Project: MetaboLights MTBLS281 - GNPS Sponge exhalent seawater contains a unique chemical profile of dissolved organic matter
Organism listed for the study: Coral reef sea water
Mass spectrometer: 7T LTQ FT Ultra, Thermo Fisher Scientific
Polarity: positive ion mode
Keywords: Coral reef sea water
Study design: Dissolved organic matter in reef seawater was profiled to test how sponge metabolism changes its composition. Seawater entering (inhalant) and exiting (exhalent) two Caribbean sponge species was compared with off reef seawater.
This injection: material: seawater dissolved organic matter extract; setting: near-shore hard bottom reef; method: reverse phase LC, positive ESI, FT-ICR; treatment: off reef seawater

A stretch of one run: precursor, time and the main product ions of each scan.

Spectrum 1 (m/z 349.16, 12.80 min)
[222.873(2); 247.159(2); 257.229(2); 267.052(3); 271.001(4); 277.233(2); 285.030(9); 287.101(3); 287.888(2); 289.081(4); 295.268(2); 303.123(14); 304.094(5); 305.092(6); 306.106(2); 312.300(2); 313.096(20); 321.232(3); 330.230(9); 331.112(100); 332.071(9); 334.188(2)]

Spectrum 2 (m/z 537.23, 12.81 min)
[347.061(3); 409.268(3); 423.347(2); 438.125(3); 447.164(3); 455.160(3); 473.347(3); 474.137(4); 475.146(6); 477.158(3); 479.251(3); 491.062(6); 492.153(3); 493.125(7); 494.285(3); 496.105(2); 500.081(2); 501.138(21); 502.144(7); 504.961(3); 506.374(3); 509.254(2); 514.844(3); 518.271(18); 519.115(100); 520.151(21); 520.900(3); 528.368(3)]

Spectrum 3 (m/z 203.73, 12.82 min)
[84.065(4); 122.010(3); 125.978(35); 131.089(7); 133.003(7); 138.125(7); 143.119(6); 143.961(21); 145.112(8); 145.843(9); 147.111(13); 147.963(4); 148.979(3); 157.010(15); 158.192(13); 159.069(8); 160.062(10); 161.158(25); 162.112(19); 168.007(11); 170.924(5); 173.059(6); 175.051(44); 176.035(34); 184.991(51); 185.982(100); 186.948(11); 189.105(11)]

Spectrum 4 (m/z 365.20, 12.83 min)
[287.079(2); 291.145(2); 301.086(8); 305.113(3); 311.063(3); 319.133(15); 320.101(6); 321.275(6); 322.109(2); 329.147(18); 333.219(3); 345.822(2); 346.324(12); 347.118(100); 348.048(11)]

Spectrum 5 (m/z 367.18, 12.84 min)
[289.093(4); 291.194(3); 295.123(2); 303.053(7); 304.101(2); 306.160(2); 307.067(5); 313.177(3); 321.089(14); 322.044(6); 323.226(3); 325.201(2); 331.098(19); 332.060(4); 335.128(2); 339.099(5); 348.204(16); 349.128(100); 350.087(14)]

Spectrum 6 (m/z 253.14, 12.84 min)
[136.907(3); 139.033(7); 141.028(3); 149.049(2); 156.987(3); 175.070(5); 179.102(3); 189.214(10); 193.088(7); 194.968(3); 197.181(3); 207.100(11); 211.010(7); 217.013(14); 221.179(2); 225.182(8); 234.129(3); 235.103(100); 236.010(4)]

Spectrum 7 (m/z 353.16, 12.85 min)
[271.211(2); 279.141(3); 281.147(3); 289.065(3); 291.190(2); 293.118(4); 299.110(7); 307.052(14); 308.129(6); 309.062(3); 317.122(18); 321.025(3); 334.195(7); 335.049(100); 336.144(10); 343.892(3)]

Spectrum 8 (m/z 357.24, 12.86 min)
[143.990(51); 179.200(2); 214.047(4); 231.259(2); 254.231(14); 264.250(5); 267.189(2); 275.137(3); 282.244(8); 283.226(3); 293.060(3); 294.942(2); 296.150(2); 297.168(56); 303.188(3); 311.107(13); 312.020(5); 313.175(10); 314.213(3); 315.102(5); 321.080(9); 322.142(3); 325.156(3); 326.248(3); 329.136(5); 338.295(4); 339.098(100); 340.172(17)]

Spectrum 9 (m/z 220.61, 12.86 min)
[82.983(4); 106.931(2); 133.007(4); 134.924(7); 137.002(8); 147.182(3); 149.099(3); 150.197(2); 157.197(4); 159.063(4); 159.986(4); 160.996(12); 162.114(3); 163.102(5); 164.912(10); 174.068(10); 175.004(21); 176.165(12); 177.110(6); 178.188(10); 179.092(14); 191.013(3); 192.066(10); 193.057(22); 202.032(74); 203.081(100); 204.148(8); 206.051(12)]

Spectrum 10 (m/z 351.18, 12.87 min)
[277.188(3); 287.178(6); 289.201(4); 291.176(4); 297.184(2); 305.096(19); 306.077(6); 307.112(3); 308.256(2); 315.070(14); 319.100(4); 332.342(5); 333.077(100); 333.970(7)]

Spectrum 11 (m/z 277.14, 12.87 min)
[159.198(2); 164.094(3); 167.140(2); 187.157(4); 193.189(4); 199.241(3); 202.956(3); 205.975(2); 207.123(2); 213.081(2); 215.074(2); 217.187(10); 219.159(5); 221.095(4); 231.027(14); 232.122(3); 233.214(5); 234.243(2); 235.177(13); 241.080(6); 245.128(2); 249.068(8); 258.981(100); 260.114(7)]

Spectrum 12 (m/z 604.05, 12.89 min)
[225.940(20); 232.158(4); 302.969(6); 337.105(4); 341.019(5); 352.251(4); 397.194(10); 440.991(9); 458.337(22); 459.110(46); 475.550(8); 476.121(89); 480.215(8); 481.287(4); 483.278(5); 497.093(4); 531.079(4); 541.259(8); 542.264(5); 559.199(10); 567.067(10); 568.094(18); 569.075(6); 571.298(4); 585.186(66); 586.126(100); 587.201(13); 594.499(5)]

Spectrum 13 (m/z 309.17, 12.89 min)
[219.165(2); 227.153(2); 231.039(4); 233.155(3); 235.220(2); 240.217(2); 243.262(2); 245.099(5); 247.058(3); 248.184(4); 249.180(8); 263.150(16); 264.166(4); 265.049(5); 273.079(15); 276.945(2); 279.137(3); 281.133(6); 290.290(9); 291.071(100); 292.085(8)]

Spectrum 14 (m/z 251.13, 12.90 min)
[108.964(2); 135.147(3); 137.044(2); 161.189(3); 162.976(4); 165.046(3); 166.904(2); 173.054(3); 175.196(3); 177.092(2); 187.042(7); 189.097(14); 190.004(4); 191.185(10); 195.028(3); 203.063(2); 205.034(22); 206.140(2); 207.064(5); 208.991(7); 215.093(19); 219.204(5); 221.097(3); 223.067(8); 230.101(4); 233.087(100); 233.972(6); 236.197(4)]

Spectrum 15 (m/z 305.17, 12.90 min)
[161.139(2); 203.072(3); 217.160(3); 219.200(2); 223.112(2); 227.172(3); 231.124(3); 233.118(2); 241.149(6); 243.121(5); 245.264(10); 249.188(2); 258.094(3); 259.069(22); 260.137(3); 260.996(8); 263.121(6); 269.051(10); 273.103(4); 277.156(6); 286.158(10); 287.046(100); 288.032(10)]

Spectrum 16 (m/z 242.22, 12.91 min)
[86.013(2); 140.065(100); 141.075(12); 154.105(99); 168.095(4); 196.038(6); 198.107(3); 200.040(4); 205.919(4); 210.167(52); 224.132(58); 225.164(25)]

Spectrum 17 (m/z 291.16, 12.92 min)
[175.073(2); 185.012(3); 215.267(3); 217.209(3); 218.051(2); 219.144(2); 227.132(5); 229.199(4); 231.086(7); 232.111(2); 233.109(4); 235.040(3); 245.063(17); 246.090(3); 247.105(8); 249.136(5); 255.018(8); 259.095(3); 263.178(11); 272.160(7); 273.070(100); 274.051(6)]

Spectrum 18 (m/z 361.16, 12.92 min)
[239.149(2); 241.027(2); 242.167(4); 269.144(4); 281.015(2); 283.177(5); 285.170(3); 297.063(8); 299.151(3); 301.164(7); 307.227(3); 315.086(15); 316.157(4); 317.129(7); 317.887(3); 325.123(14); 329.049(5); 331.159(2); 333.228(4); 342.239(12); 343.101(100); 344.163(11)]

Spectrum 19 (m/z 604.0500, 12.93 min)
[226.017(12); 354.275(5); 442.227(8); 458.882(8); 459.905(15); 476.134(12); 477.031(50); 478.165(4); 525.406(4); 540.814(4); 541.349(5); 542.268(9); 543.312(10); 551.176(11); 558.155(4); 559.095(14); 560.223(17); 561.134(12); 568.136(12); 569.291(23); 570.209(4); 572.324(5); 573.156(5); 586.141(59); 587.131(100); 588.126(6); 595.498(5); 596.493(5)]

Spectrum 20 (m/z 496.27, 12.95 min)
[173.144(3); 217.113(17); 234.987(11); 261.122(4); 309.754(2); 323.117(13); 346.118(2); 368.420(4); 389.315(7); 415.068(3); 415.921(2); 416.801(3); 433.204(100); 434.130(4); 435.201(4); 436.053(4); 442.237(4); 442.978(2); 450.270(8); 451.057(35); 452.249(9); 453.162(2); 460.187(14); 461.195(12); 477.193(4); 478.106(73); 479.106(32); 486.660(2)]

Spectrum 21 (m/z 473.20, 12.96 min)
[257.169(5); 327.190(4); 330.946(3); 345.181(42); 346.215(7); 367.148(3); 370.305(3); 385.196(10); 408.271(3); 409.145(11); 410.111(3); 411.210(4); 412.159(5); 418.066(4); 419.220(7); 427.107(19); 428.091(9); 429.145(11); 430.151(5); 431.021(3); 436.264(7); 437.079(22); 438.181(7); 441.006(3); 445.249(5); 454.242(38); 455.085(100); 456.015(17)]

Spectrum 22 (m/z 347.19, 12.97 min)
[228.099(2); 229.184(2); 245.066(3); 265.102(4); 269.118(2); 273.231(3); 283.098(9); 285.098(5); 286.054(2); 287.078(6); 289.085(4); 301.020(18); 302.006(4); 303.105(7); 305.088(3); 311.039(22); 315.168(4); 317.212(2); 318.031(3); 319.213(5); 328.292(5); 329.091(100); 330.136(7)]

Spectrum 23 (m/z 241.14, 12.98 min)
[120.882(2); 156.916(2); 181.166(7); 185.206(4); 187.095(2); 195.072(9); 197.183(6); 199.154(8); 204.996(12); 209.137(4); 213.074(13); 223.029(100); 224.024(3)]

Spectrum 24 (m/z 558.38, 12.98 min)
[245.288(3); 296.032(5); 313.912(4); 399.205(7); 409.298(4); 412.017(4); 427.190(18); 430.390(3); 476.086(2); 480.046(4); 486.495(3); 495.039(3); 496.193(5); 497.380(4); 504.026(3); 508.788(3); 512.319(8); 513.168(11); 513.723(4); 514.414(12); 515.221(6); 522.205(12); 523.210(12); 526.067(4); 539.545(3); 540.199(100); 541.219(35); 550.312(2)]

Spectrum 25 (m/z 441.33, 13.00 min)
[269.237(3); 272.116(2); 279.301(3); 281.224(2); 304.161(3); 313.094(3); 314.356(2); 315.078(4); 323.185(2); 338.212(3); 342.235(2); 353.165(3); 377.024(5); 379.198(5); 380.173(3); 381.202(4); 382.150(3); 395.138(12); 396.374(5); 397.204(14); 398.345(6); 399.270(4); 405.184(15); 406.134(15); 409.086(2); 413.027(6); 423.136(100); 424.123(36)]

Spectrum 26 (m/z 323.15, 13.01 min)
[223.254(2); 231.068(2); 241.006(4); 245.058(3); 247.082(3); 259.039(5); 260.231(2); 261.252(3); 263.198(4); 269.177(3); 277.098(17); 278.104(4); 279.130(6); 281.071(2); 287.041(16); 295.244(7); 305.089(100); 306.021(8)]

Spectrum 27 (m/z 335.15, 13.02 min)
[149.100(6); 180.144(3); 189.117(4); 191.069(2); 207.105(6); 211.137(3); 219.153(2); 233.038(4); 235.018(2); 247.044(3); 253.153(2); 259.163(2); 260.968(4); 263.065(3); 271.146(6); 273.053(3); 275.207(6); 281.000(2); 289.099(18); 290.076(2); 290.954(5); 299.121(17); 307.033(5); 316.376(5); 317.111(100); 318.092(8)]

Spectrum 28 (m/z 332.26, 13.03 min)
[124.092(3); 125.022(3); 137.997(5); 151.994(4); 159.118(4); 162.167(3); 166.101(39); 204.187(3); 250.211(4); 251.310(4); 258.255(3); 262.065(3); 268.132(4); 269.052(5); 272.113(6); 273.158(3); 286.067(11); 286.922(6); 288.143(24); 289.254(5); 290.227(3); 296.109(10); 297.072(3); 299.969(4); 304.010(10); 305.022(3); 314.122(100); 315.143(21)]

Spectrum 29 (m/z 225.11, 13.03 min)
[109.118(3); 120.947(2); 122.971(3); 137.064(5); 147.069(8); 149.069(3); 163.006(6); 164.996(16); 166.983(10); 169.146(3); 179.061(50); 181.137(9); 183.158(7); 189.095(7); 197.116(7); 204.997(2); 206.094(8); 207.010(100); 208.032(5); 209.101(4)]

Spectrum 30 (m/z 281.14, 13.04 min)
[148.957(3); 152.985(6); 168.070(3); 193.078(2); 207.005(4); 208.217(4); 209.246(3); 211.191(3); 217.058(4); 219.069(3); 220.963(11); 223.001(7); 225.078(2); 235.003(22); 237.057(6); 238.031(2); 239.026(8); 245.118(12); 248.054(3); 249.022(3); 253.125(8); 262.239(5); 263.065(100); 264.111(2); 281.141(9)]

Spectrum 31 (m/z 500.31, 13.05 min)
[201.104(7); 234.964(2); 314.975(3); 333.269(4); 337.113(6); 359.055(3); 372.180(3); 373.069(4); 377.198(3); 387.223(3); 428.415(3); 436.368(4); 437.109(4); 438.288(9); 446.304(3); 447.045(2); 454.231(8); 454.973(9); 456.282(13); 463.976(11); 465.092(59); 468.255(3); 477.157(3); 478.273(2); 482.157(100); 483.163(75); 491.245(6); 491.983(2)]

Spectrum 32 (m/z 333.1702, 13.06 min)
[166.044(8); 205.106(3); 227.115(2); 241.117(3); 259.130(5); 269.030(7); 271.032(2); 273.228(3); 279.251(3); 285.225(2); 287.137(16); 288.294(6); 289.144(5); 291.178(3); 297.085(16); 301.094(3); 305.141(5); 314.165(3); 315.114(100); 316.196(7)]

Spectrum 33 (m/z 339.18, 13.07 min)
[261.105(2); 275.237(5); 276.724(2); 278.095(6); 279.137(5); 285.251(3); 293.076(15); 294.241(5); 295.154(5); 297.132(3); 303.083(15); 303.913(4); 307.166(5); 311.116(3); 321.031(100); 321.686(3); 322.233(12)]

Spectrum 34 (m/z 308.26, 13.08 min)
[118.869(4); 132.932(5); 161.046(10); 164.979(2); 175.110(4); 203.081(3); 238.207(3); 244.140(3); 245.207(3); 246.234(3); 248.192(17); 249.226(2); 262.188(20); 263.022(7); 264.014(4); 272.070(6); 272.905(2); 276.123(3); 280.199(3); 280.912(2); 290.213(100); 291.079(16)]

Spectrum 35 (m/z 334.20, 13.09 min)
[111.085(12); 160.990(3); 171.965(3); 188.123(3); 206.044(8); 215.129(4); 232.987(100); 270.150(5); 272.001(3); 274.198(4); 288.008(14); 289.008(11); 290.162(6); 291.193(2); 292.228(2); 298.232(13); 299.031(4); 301.937(6); 306.119(3); 315.232(3); 316.101(86); 317.198(16)]

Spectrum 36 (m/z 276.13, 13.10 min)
[148.912(3); 176.075(2); 188.212(3); 190.209(2); 193.112(3); 205.071(4); 206.179(3); 207.977(2); 213.195(3); 215.168(4); 216.038(12); 217.038(4); 220.123(3); 230.114(29); 231.076(8); 232.087(8); 234.108(16); 240.183(3); 241.184(2); 244.146(6); 245.271(2); 248.220(10); 257.103(4); 258.092(100); 259.028(19); 261.285(4)]

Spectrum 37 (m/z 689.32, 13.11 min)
[336.283(4); 377.374(4); 425.192(6); 452.155(5); 506.523(4); 531.485(4); 562.237(5); 600.364(8); 617.772(4); 621.041(4); 625.077(5); 626.220(6); 627.208(9); 628.149(7); 635.312(5); 643.324(14); 644.725(6); 645.451(15); 653.256(18); 654.151(7); 657.138(8); 659.414(4); 666.712(5); 670.297(33); 671.173(100); 672.221(20); 673.345(5); 679.996(10)]

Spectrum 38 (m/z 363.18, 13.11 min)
[267.138(2); 273.070(3); 285.107(3); 289.041(3); 299.162(8); 301.086(2); 303.098(4); 309.246(3); 317.118(13); 318.188(4); 319.136(5); 320.253(3); 321.173(2); 327.167(15); 331.104(4); 335.058(5); 344.231(15); 345.052(100); 346.160(8)]

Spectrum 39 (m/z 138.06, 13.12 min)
[81.039(2); 94.965(12); 95.971(100); 96.880(44); 108.134(2); 109.957(47); 111.035(13); 119.935(53)]

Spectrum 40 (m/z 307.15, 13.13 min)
[151.068(2); 178.952(2); 180.208(2); 203.007(2); 207.081(7); 211.025(2); 219.090(2); 229.105(3); 233.086(4); 234.156(2); 235.151(4); 243.103(5); 245.228(4); 247.050(10); 249.121(4); 260.093(3); 261.034(17); 262.029(4); 263.161(7); 264.214(4); 265.178(3); 271.152(18); 276.163(6); 279.042(4); 288.098(16); 288.992(100); 290.062(6)]

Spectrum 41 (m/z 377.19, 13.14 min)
[285.257(2); 289.249(3); 303.249(2); 313.139(6); 314.221(3); 315.112(4); 317.114(5); 319.221(3); 323.172(3); 330.070(2); 331.031(15); 332.017(3); 333.086(7); 341.150(19); 345.020(4); 349.086(5); 358.201(21); 359.123(100); 360.126(11); 377.189(3)]

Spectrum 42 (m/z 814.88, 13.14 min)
[400.257(4); 406.239(3); 467.289(3); 522.478(3); 548.360(3); 613.068(4); 617.237(3); 639.159(3); 650.050(9); 725.818(3); 734.276(5); 742.536(4); 752.405(6); 753.075(4); 754.325(5); 760.330(6); 768.163(3); 770.299(17); 778.202(13); 779.119(3); 782.314(6); 784.168(19); 784.713(3); 787.334(3); 792.159(6); 796.174(100); 796.858(20); 805.390(6)]

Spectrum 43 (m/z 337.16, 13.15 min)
[208.936(3); 218.189(2); 255.123(2); 263.050(3); 273.232(6); 275.225(4); 276.994(8); 283.263(2); 291.143(18); 292.030(5); 293.135(6); 301.146(19); 309.219(5); 318.169(2); 319.100(100); 320.139(8)]

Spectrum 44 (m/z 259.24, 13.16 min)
[198.168(100); 213.038(5); 214.033(2); 215.005(3); 217.036(5); 231.095(6); 241.038(22); 242.141(36); 244.229(2)]

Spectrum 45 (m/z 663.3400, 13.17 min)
[325.303(3); 391.139(3); 407.058(4); 419.205(3); 459.207(3); 500.784(5); 517.302(3); 539.163(3); 557.356(3); 565.250(3); 583.435(3); 587.276(3); 599.075(4); 603.100(4); 609.096(6); 617.335(12); 618.133(3); 618.803(10); 619.426(10); 620.247(7); 627.192(26); 628.091(6); 631.285(3); 636.106(6); 644.957(100); 645.466(40); 646.216(20); 654.038(11)]

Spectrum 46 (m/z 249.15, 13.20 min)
[108.886(2); 137.031(3); 145.039(2); 150.961(4); 159.154(3); 161.074(3); 163.058(4); 164.984(3); 175.126(2); 185.028(5); 187.208(3); 189.084(10); 191.105(2); 193.143(4); 203.075(17); 205.044(5); 207.133(6); 213.037(4); 221.034(11); 231.040(100); 232.098(4)]

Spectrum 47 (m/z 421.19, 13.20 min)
[283.071(3); 293.179(3); 315.066(2); 320.077(2); 329.063(3); 331.030(2); 335.054(2); 339.255(4); 343.240(3); 357.166(5); 359.299(3); 361.157(5); 367.133(4); 375.062(16); 376.034(6); 377.239(7); 378.135(3); 379.257(3); 384.119(2); 385.056(16); 385.881(2); 389.035(3); 393.081(6); 402.265(12); 403.047(100); 403.993(12)]

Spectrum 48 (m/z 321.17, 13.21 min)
[225.203(3); 233.114(4); 243.161(3); 257.125(7); 259.124(3); 261.268(3); 265.190(2); 275.192(14); 276.100(6); 277.081(6); 279.125(3); 285.091(11); 293.100(6); 303.134(100); 303.995(4)]

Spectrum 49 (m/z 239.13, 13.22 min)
[109.110(2); 120.937(3); 123.053(7); 125.136(2); 133.037(5); 137.113(4); 150.957(5); 152.987(3); 155.117(2); 157.088(8); 160.967(5); 164.938(5); 166.962(3); 169.110(3); 177.123(4); 179.053(13); 181.090(8); 182.079(6); 183.007(2); 193.003(12); 195.107(7); 197.063(9); 203.153(11); 206.933(6); 211.067(13); 220.969(100); 222.170(2)]

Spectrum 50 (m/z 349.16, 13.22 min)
[249.039(3); 253.120(2); 257.115(3); 267.030(3); 275.135(3); 285.155(8); 287.088(5); 289.078(5); 291.222(4); 295.171(3); 303.084(16); 304.148(3); 305.045(7); 307.080(3); 313.168(16); 317.164(2); 321.248(3); 330.216(9); 331.078(100); 332.057(8)]

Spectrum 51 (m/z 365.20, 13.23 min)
[233.092(5); 237.138(3); 255.199(2); 259.242(2); 263.167(2); 265.159(2); 273.140(2); 283.044(3); 285.025(4); 293.018(2); 301.061(4); 303.114(3); 305.033(5); 319.070(13); 320.133(5); 321.187(5); 328.372(2); 329.091(16); 333.161(2); 337.156(3); 346.241(12); 347.148(100); 348.072(12); 365.200(6)]
